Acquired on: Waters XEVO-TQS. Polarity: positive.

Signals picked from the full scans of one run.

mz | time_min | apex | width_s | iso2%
832.646 | 8.41 | 1.3e8 | 8 | -
832.582 | 8.41 | 1.3e8 | 12 | -
832.710 | 8.41 | 1.3e8 | 14 | -
832.198 | 8.41 | 1.3e8 | 14 | -
832.134 | 8.41 | 1.3e8 | 14 | -
832.774 | 8.41 | 1.3e8 | 6 | -
832.069 | 8.41 | 1.2e8 | 14 | -
743.980 | 8.41 | 1.2e8 | 18 | -
832.902 | 8.41 | 1.2e8 | 6 | -
832.838 | 8.41 | 1.2e8 | 6 | -
657.106 | 8.45 | 1.3e8 | 94 | -
656.850 | 8.45 | 1.3e8 | 94 | -
656.786 | 8.45 | 1.3e8 | 94 | -
656.722 | 8.45 | 1.3e8 | 94 | -
656.658 | 8.45 | 1.3e8 | 94 | -
656.402 | 8.45 | 1.3e8 | 92 | -
656.338 | 8.45 | 1.3e8 | 92 | -
656.274 | 8.45 | 1.3e8 | 88 | -
656.210 | 8.45 | 1.3e8 | 90 | -
656.146 | 8.45 | 1.3e8 | 69 | -
656.082 | 8.45 | 1.3e8 | 88 | -
612.292 | 8.45 | 1.3e8 | 8 | -
612.164 | 8.45 | 1.3e8 | 12 | -
612.228 | 8.45 | 1.3e8 | 12 | -
612.420 | 8.45 | 1.3e8 | 10 | -
656.018 | 8.45 | 1.3e8 | 88 | -
612.484 | 8.45 | 1.3e8 | 10 | -
612.612 | 8.45 | 1.3e8 | 8 | -
612.356 | 8.45 | 1.3e8 | 10 | -
657.170 | 8.45 | 1.3e8 | 92 | -
612.548 | 8.45 | 1.3e8 | 8 | -
612.100 | 8.45 | 1.3e8 | 10 | -
612.676 | 8.45 | 1.3e8 | 6 | -
612.036 | 8.45 | 1.3e8 | 8 | -
700.448 | 8.45 | 1.3e8 | 12 | -
655.954 | 8.45 | 1.3e8 | 71 | -
700.512 | 8.45 | 1.3e8 | 12 | -
657.234 | 8.45 | 1.3e8 | 92 | -
700.319 | 8.45 | 1.3e8 | 16 | -
611.972 | 8.45 | 1.2e8 | 10 | -
